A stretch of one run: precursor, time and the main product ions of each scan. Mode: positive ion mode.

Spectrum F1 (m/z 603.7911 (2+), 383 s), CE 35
Abundant (over 30%) | 645.330, 603.790, 574.293, 445.251, 120.080
Less abundant (10 to 30%) | 759.418, 758.414, 646.333, 544.239, 431.155, 403.161, 302.098, 284.087, 175.118, 169.060
Low abundance (up to 10%) | 615.275, 562.249, 421.171

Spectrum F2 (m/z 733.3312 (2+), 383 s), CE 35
Abundant (over 30%) | 758.414, 733.331, 645.331
Less abundant (10 to 30%) | 1077.530, 905.482, 821.330, 724.325, 646.333, 632.301, 574.294, 445.251, 242.077, 187.071, 185.056, 175.119, 120.081
Low abundance (up to 10%) | 1078.533, 389.130

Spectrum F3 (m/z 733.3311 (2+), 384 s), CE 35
Abundant (over 30%) | 1078.533, 906.485, 759.417, 758.414, 734.835, 724.827, 646.334, 645.331, 632.803, 575.297, 574.294, 446.255, 445.252, 242.077, 187.071, 185.056, 175.119, 120.081

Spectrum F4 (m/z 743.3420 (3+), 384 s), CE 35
Abundant (over 30%) | 743.341, 738.001, 686.807
Less abundant (10 to 30%) | 924.426, 905.481, 867.417, 866.913, 866.411, 809.893, 809.391, 745.370, 738.335, 737.669, 735.314, 680.849, 680.348, 175.119, 120.080

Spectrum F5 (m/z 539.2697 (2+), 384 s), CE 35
Abundant (over 30%) | 758.414, 645.330, 574.293, 539.269, 445.251, 120.080
Less abundant (10 to 30%) | 646.333, 504.244, 433.207, 405.212, 320.123, 292.128, 235.107, 175.118, 173.055, 149.610, 86.096
Low abundance (up to 10%) | 387.201

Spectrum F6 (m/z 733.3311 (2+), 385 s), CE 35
Abundant (over 30%) | 1079.536, 907.488, 760.419, 759.416, 734.835, 725.328, 647.336, 646.333, 645.330, 445.251, 242.077, 185.055, 178.290
Less abundant (10 to 30%) | 575.296, 574.293, 446.254, 187.071, 120.080

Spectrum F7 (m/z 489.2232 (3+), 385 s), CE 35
Abundant (over 30%) | 645.330, 574.293, 445.251, 120.080
Less abundant (10 to 30%) | 821.330, 708.246, 690.235, 646.333, 575.296, 446.254, 388.230, 323.169, 203.066, 201.086, 187.071, 175.119, 175.071, 102.055

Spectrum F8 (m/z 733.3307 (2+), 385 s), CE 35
Abundant (over 30%) | 734.833, 178.292, 178.282
Less abundant (10 to 30%) | 1068.126, 761.420, 760.419, 737.783, 735.833, 735.334, 725.824, 647.335, 646.333, 633.805, 431.041, 252.403, 231.394, 187.071, 185.055

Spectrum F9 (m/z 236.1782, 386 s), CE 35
Abundant (over 30%) | 87.099, 86.096
Low abundance (up to 10%) | 58.065

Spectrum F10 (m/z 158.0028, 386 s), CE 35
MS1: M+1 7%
Abundant (over 30%) | 106.992, 97.007, 78.997
Less abundant (10 to 30%) | 125.002, 60.986
Low abundance (up to 10%) | 95.085, 75.935, 67.054, 63.002, 56.965

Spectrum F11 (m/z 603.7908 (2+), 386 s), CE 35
Abundant (over 30%) | 758.413, 645.329, 603.790, 574.293, 445.251, 120.080
Less abundant (10 to 30%) | 759.413, 646.332, 575.297, 562.248, 544.238, 431.155, 403.161, 302.098, 284.087, 235.107, 175.118, 169.060

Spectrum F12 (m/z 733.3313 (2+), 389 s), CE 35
Abundant (over 30%) | 733.330, 645.330
Less abundant (10 to 30%) | 1077.527, 905.481, 758.414, 574.293, 445.251, 242.077, 120.081
Low abundance (up to 10%) | 1020.506, 906.484, 724.826, 724.324, 646.333, 389.130, 187.071, 185.056, 175.119

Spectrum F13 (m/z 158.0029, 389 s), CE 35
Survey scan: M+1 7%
Abundant (over 30%) | 106.992, 97.007, 78.997
Less abundant (10 to 30%) | 125.002, 60.986
Low abundance (up to 10%) | 95.085, 93.946, 80.945, 75.935, 74.937, 70.065, 63.002

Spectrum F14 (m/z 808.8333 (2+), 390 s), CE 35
Abundant (over 30%) | 808.833
Less abundant (10 to 30%) | 1077.531, 905.482, 760.345, 759.844, 758.415, 645.331, 574.294, 445.252, 256.093
Low abundance (up to 10%) | 1078.533, 906.485, 759.418, 646.334, 428.141, 313.114, 175.119, 120.081

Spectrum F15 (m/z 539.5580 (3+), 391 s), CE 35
Abundant (over 30%) | 761.273, 645.331, 574.293, 445.251, 120.080
Less abundant (10 to 30%) | 874.356, 859.249, 762.275, 712.181, 646.333, 614.205, 575.296, 446.254, 428.141, 388.229, 201.086, 175.118, 102.054

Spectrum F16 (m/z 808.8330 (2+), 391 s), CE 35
Abundant (over 30%) | 810.335, 760.846
Less abundant (10 to 30%) | 1079.535, 1078.533, 907.488, 906.486, 761.347, 760.419, 759.417, 647.336, 646.333, 645.330, 575.296, 574.293, 446.254, 445.251, 256.092, 175.118

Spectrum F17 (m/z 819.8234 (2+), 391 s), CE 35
Abundant (over 30%) | 819.822, 770.834
Less abundant (10 to 30%) | 771.336
Low abundance (up to 10%) | 905.482, 779.838, 761.829, 726.797, 677.803, 643.292, 636.187, 564.201, 445.252, 175.119, 149.620, 149.610, 149.600

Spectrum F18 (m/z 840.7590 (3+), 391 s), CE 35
Abundant (over 30%) | 1105.046, 1104.545, 1049.005, 1048.503, 1048.003, 997.980, 997.478, 916.449, 915.948, 859.427, 858.926, 840.759, 835.089, 780.053, 779.720, 779.386, 313.187, 157.133

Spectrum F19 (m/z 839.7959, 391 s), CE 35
Abundant (over 30%) | 743.854, 654.890, 630.319, 608.340, 556.278, 538.273, 510.112, 483.397, 408.876, 330.012, 271.139, 175.119, 158.092, 157.133, 129.102, 115.086, 112.087, 86.096

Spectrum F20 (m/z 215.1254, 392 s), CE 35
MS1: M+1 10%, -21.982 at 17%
Abundant (over 30%) | 215.125
Less abundant (10 to 30%) | 81.070, 43.018
Low abundance (up to 10%) | 202.253, 179.105, 178.138, 101.901, 95.085, 80.013, 75.949, 75.026, 67.054, 56.965, 55.054, 42.942

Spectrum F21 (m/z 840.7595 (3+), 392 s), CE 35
Abundant (over 30%) | 1105.546, 1105.044, 1074.564, 1049.004, 1048.503, 998.480, 997.979, 916.449, 859.426, 835.757, 835.424, 835.091, 780.388, 780.053, 779.719, 313.187, 157.133, 149.612

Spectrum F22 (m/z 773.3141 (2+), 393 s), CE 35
Abundant (over 30%) | 773.314, 724.827, 724.326, 645.331, 445.252
Less abundant (10 to 30%) | 1077.531, 905.482, 803.320, 758.415, 574.294, 371.119, 242.077, 214.082, 175.119
Low abundance (up to 10%) | 690.236, 543.168, 127.050, 120.081

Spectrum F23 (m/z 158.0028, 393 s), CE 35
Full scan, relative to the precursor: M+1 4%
Abundant (over 30%) | 106.992, 97.007, 78.997
Less abundant (10 to 30%) | 125.002, 60.986
Low abundance (up to 10%) | 95.085, 80.945, 75.935, 70.065, 63.002, 56.965

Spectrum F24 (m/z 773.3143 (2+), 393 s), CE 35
Abundant (over 30%) | 725.328, 724.827, 646.333, 645.331
Less abundant (10 to 30%) | 1078.532, 906.484, 759.416, 758.414, 575.297, 574.293, 446.254, 445.251, 371.119, 242.077, 175.119, 127.050
Low abundance (up to 10%) | 214.082, 120.081

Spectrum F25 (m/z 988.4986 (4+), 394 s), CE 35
Abundant (over 30%) | 988.498
Less abundant (10 to 30%) | 882.409, 882.075, 881.741
Low abundance (up to 10%) | 1195.682, 1194.680, 984.497, 984.245, 920.104, 919.768, 897.513, 882.744, 844.067, 843.733, 843.398, 768.471, 272.171, 109.860

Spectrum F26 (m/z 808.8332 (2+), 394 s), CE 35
Abundant (over 30%) | 808.832
Less abundant (10 to 30%) | 1077.532, 905.483, 759.844, 758.414, 645.330, 445.251
Low abundance (up to 10%) | 1020.513, 799.828, 760.345, 574.293, 442.156, 428.140, 313.113, 256.092, 187.071, 175.118, 120.080

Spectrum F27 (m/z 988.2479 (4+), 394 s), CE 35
Abundant (over 30%) | 988.248, 882.076
Less abundant (10 to 30%) | 1195.685, 1194.683, 919.771, 882.410, 881.741
Low abundance (up to 10%) | 984.247, 919.437, 897.516, 843.733, 843.400, 768.472, 751.378, 597.845, 527.330, 149.614, 149.604

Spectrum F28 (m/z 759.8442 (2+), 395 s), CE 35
Abundant (over 30%) | 1077.530, 905.482, 645.331, 614.204, 574.294, 445.251, 295.104, 238.082, 187.071
Less abundant (10 to 30%) | 874.356, 750.838, 646.333, 596.194, 442.156, 313.114, 175.119, 169.061, 120.081

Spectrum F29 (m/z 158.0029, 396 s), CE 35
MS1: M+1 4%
Abundant (over 30%) | 97.007, 78.997
Less abundant (10 to 30%) | 125.002, 106.992
Low abundance (up to 10%) | 120.023, 116.966, 75.935, 60.986, 56.965

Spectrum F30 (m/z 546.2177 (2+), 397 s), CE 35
Abundant (over 30%) | 223.108, 166.086, 120.080
Less abundant (10 to 30%) | 740.283, 497.198, 240.134, 177.102, 149.629, 149.620, 149.609, 149.599, 84.044
Low abundance (up to 10%) | 382.171, 337.150, 149.638, 149.591, 102.055, 87.055

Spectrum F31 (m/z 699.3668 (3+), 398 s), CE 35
Abundant (over 30%) | 927.984, 927.483, 926.981, 244.129, 149.613
Less abundant (10 to 30%) | 941.498, 685.402, 684.403, 329.180, 245.132, 245.112, 216.097, 178.285, 149.632, 149.623, 149.603, 149.593, 147.076

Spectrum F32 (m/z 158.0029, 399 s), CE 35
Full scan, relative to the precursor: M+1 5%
Abundant (over 30%) | 106.992, 97.007, 78.997
Less abundant (10 to 30%) | 125.002, 60.986
Low abundance (up to 10%) | 95.085, 93.946, 80.945, 75.935, 70.065, 63.002, 41.038

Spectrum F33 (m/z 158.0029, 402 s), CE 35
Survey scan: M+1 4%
Abundant (over 30%) | 106.992, 97.007, 78.997
Less abundant (10 to 30%) | 125.002, 60.986
Low abundance (up to 10%) | 95.085, 93.946, 80.945, 75.935, 63.002, 56.965, 43.018

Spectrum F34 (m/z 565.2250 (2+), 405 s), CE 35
Abundant (over 30%) | 177.087, 120.080
Low abundance (up to 10%) | 806.292, 789.267, 520.700, 344.120, 324.155, 306.144, 244.093, 235.107, 230.077, 207.112, 178.291, 159.076, 121.084, 90.055, 88.039, 87.055

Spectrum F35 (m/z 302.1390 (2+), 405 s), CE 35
Abundant (over 30%) | 241.086
Less abundant (10 to 30%) | 302.139
Low abundance (up to 10%) | 271.612, 242.089, 213.091

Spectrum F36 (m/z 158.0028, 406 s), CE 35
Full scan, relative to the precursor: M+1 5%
Abundant (over 30%) | 97.007, 78.997
Less abundant (10 to 30%) | 125.002, 106.992
Low abundance (up to 10%) | 120.023, 75.935, 60.986

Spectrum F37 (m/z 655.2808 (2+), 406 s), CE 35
Abundant (over 30%) | 821.330, 602.313, 489.229, 418.192, 289.150, 175.107, 129.102, 120.080, 118.086
Less abundant (10 to 30%) | 708.245, 690.234, 561.179, 242.077, 232.129, 187.071, 185.055, 178.288, 102.055

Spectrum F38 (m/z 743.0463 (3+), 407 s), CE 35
Abundant (over 30%) | 1040.039, 927.986, 927.484, 926.982, 684.402, 375.169, 226.118, 216.097
Less abundant (10 to 30%) | 1170.564, 1169.564, 1040.541, 1039.537, 928.487, 861.463, 685.406, 358.142, 150.058, 115.086

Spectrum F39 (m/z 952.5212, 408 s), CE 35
Abundant (over 30%) | 952.521
Low abundance (up to 10%) | 950.961, 950.853, 950.743, 950.629, 950.517, 950.409, 947.959, 947.850, 947.740, 946.405, 934.364, 934.221, 933.794, 913.694, 913.498, 260.106, 178.286

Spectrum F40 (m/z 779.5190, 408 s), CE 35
Abundant (over 30%) | 779.519
Low abundance (up to 10%) | 777.972, 777.879, 726.947, 726.840, 726.729, 726.617, 726.506, 726.395, 725.928, 678.382, 260.106

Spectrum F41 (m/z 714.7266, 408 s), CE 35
Abundant (over 30%) | 714.726
Less abundant (10 to 30%) | 713.224, 713.142
Low abundance (up to 10%) | 713.058, 712.975, 682.633, 654.257, 654.156, 654.056, 260.106, 178.289

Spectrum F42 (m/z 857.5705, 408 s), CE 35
Abundant (over 30%) | 857.568
Low abundance (up to 10%) | 856.068, 855.967, 855.869, 855.765, 855.667, 853.064, 851.762, 817.818, 817.696, 817.569, 817.442, 817.319, 817.194, 817.068, 789.973, 725.927, 260.106

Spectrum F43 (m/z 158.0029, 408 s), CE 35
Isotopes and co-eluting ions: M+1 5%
Abundant (over 30%) | 97.007, 78.997
Less abundant (10 to 30%) | 125.002, 106.992
Low abundance (up to 10%) | 120.023, 116.966, 75.935, 60.986

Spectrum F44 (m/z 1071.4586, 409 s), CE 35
Abundant (over 30%) | 1071.458
Low abundance (up to 10%) | 1069.835, 1069.710, 1069.583, 1069.456, 1069.329, 1069.208, 1065.573, 1064.831, 1064.587, 1064.332, 910.173, 909.839, 260.106, 119.078, 119.064, 119.050, 119.036

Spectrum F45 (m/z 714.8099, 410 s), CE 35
Abundant (over 30%) | 714.808
Less abundant (10 to 30%) | 713.140
Low abundance (up to 10%) | 713.305, 710.886, 602.680, 260.106, 149.629, 149.619, 149.608, 149.599

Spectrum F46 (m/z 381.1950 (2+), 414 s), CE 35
Abundant (over 30%) | 269.124, 229.118, 201.123, 120.081, 72.081, 70.065
Less abundant (10 to 30%) | 371.171, 328.187, 270.109, 178.289, 166.086, 155.081, 87.055, 86.096
Low abundance (up to 10%) | 434.204, 417.178, 202.126, 172.108

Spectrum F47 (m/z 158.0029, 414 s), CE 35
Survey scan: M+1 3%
Abundant (over 30%) | 97.007, 78.997
Less abundant (10 to 30%) | 125.002, 106.992
Low abundance (up to 10%) | 120.023, 95.085, 75.935, 70.065, 60.986

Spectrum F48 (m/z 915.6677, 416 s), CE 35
Abundant (over 30%) | 915.667, 913.778, 838.912, 661.837, 626.318, 621.319, 597.306, 355.160, 227.102, 178.295, 178.285
Less abundant (10 to 30%) | 559.946

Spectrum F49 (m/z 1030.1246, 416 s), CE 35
Abundant (over 30%) | 1030.125, 1024.006, 1013.150, 1012.818, 838.914, 721.035, 720.701, 662.338, 661.837, 621.320, 620.985, 597.641, 597.306, 355.160, 326.171, 227.102, 199.107
Less abundant (10 to 30%) | 1024.505

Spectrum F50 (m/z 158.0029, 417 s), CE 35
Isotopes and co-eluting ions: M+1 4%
Abundant (over 30%) | 106.992, 97.007, 78.997
Less abundant (10 to 30%) | 125.002, 60.986
Low abundance (up to 10%) | 93.946, 80.945, 75.935, 70.065, 56.965, 43.018, 41.038

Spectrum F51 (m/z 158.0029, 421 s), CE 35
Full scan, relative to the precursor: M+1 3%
Abundant (over 30%) | 106.992, 97.007, 78.997
Less abundant (10 to 30%) | 125.002, 60.986
Low abundance (up to 10%) | 116.962, 95.086, 93.946, 75.935, 70.065, 57.070, 56.965, 43.018

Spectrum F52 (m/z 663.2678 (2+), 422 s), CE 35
Abundant (over 30%) | 120.080
Less abundant (10 to 30%) | 253.118
Low abundance (up to 10%) | 926.350, 741.288, 740.285, 611.242, 497.199, 382.172, 240.134, 230.077, 121.084, 106.049

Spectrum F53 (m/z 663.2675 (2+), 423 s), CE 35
Abundant (over 30%) | 120.080
Less abundant (10 to 30%) | 253.118, 121.084
Low abundance (up to 10%) | 928.357, 927.353, 741.288, 740.285, 611.246, 497.200, 382.173, 254.121, 240.134, 149.611, 106.050

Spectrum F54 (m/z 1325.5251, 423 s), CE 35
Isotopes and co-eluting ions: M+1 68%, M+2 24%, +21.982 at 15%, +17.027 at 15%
Abundant (over 30%) | 1073.414, 926.346, 869.325, 740.283
Less abundant (10 to 30%) | 1045.420, 909.320, 852.299, 723.257, 611.240, 497.198, 382.171, 337.150, 240.134, 230.077, 120.080
Low abundance (up to 10%) | 851.315, 722.273, 586.249

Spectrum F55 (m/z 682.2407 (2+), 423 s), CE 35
Abundant (over 30%) | 682.240
Less abundant (10 to 30%) | 120.080
Low abundance (up to 10%) | 673.733, 649.187, 638.725, 630.214, 629.719, 615.721, 542.188, 482.651, 437.145, 375.621, 325.097, 149.635, 149.626, 149.617, 149.606, 149.596

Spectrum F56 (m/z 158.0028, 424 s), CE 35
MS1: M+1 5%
Abundant (over 30%) | 97.007, 78.997
Less abundant (10 to 30%) | 125.002, 106.992
Low abundance (up to 10%) | 120.023, 75.935, 74.937, 60.986

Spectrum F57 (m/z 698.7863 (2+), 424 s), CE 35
Abundant (over 30%) | 177.087, 120.081
Less abundant (10 to 30%) | 1073.416, 926.349, 740.285, 611.244, 497.199, 324.156, 235.108
Low abundance (up to 10%) | 1074.418, 869.324, 741.286, 610.747, 382.172, 337.150, 240.134, 207.113, 159.076

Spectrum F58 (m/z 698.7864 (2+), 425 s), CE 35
Abundant (over 30%) | 177.087, 120.081
Less abundant (10 to 30%) | 741.287, 740.284, 324.156, 240.134, 235.108, 121.084
Low abundance (up to 10%) | 1074.418, 927.350, 870.329, 611.246, 497.199, 382.172, 337.151, 207.113, 178.090, 159.076

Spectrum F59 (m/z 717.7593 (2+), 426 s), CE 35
Abundant (over 30%) | 717.759
Less abundant (10 to 30%) | 120.080
Low abundance (up to 10%) | 709.250, 708.754, 682.742, 682.240, 673.733, 673.236, 616.222, 615.721, 542.188, 482.651, 469.663, 437.145, 434.145, 375.621, 178.289, 177.087

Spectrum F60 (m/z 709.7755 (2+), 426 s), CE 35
Abundant (over 30%) | 709.771, 177.087, 120.081
Less abundant (10 to 30%) | 1095.397, 1067.401, 948.328, 700.771, 324.155
Low abundance (up to 10%) | 1242.466, 1096.398, 1068.405, 891.307, 734.271, 701.268, 665.754, 665.252, 519.181, 235.108

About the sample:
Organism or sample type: Homo sapiens
MS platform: Thermo Orbitrap Fusion Lumos Tribrid
Method: reversed-phase positive
Time: day 28 after CAR T infusion
Clinical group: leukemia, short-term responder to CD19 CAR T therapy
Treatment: CD19 CAR T cell therapy
Material: bone marrow serum
This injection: sample source: Bone marrow serum
Data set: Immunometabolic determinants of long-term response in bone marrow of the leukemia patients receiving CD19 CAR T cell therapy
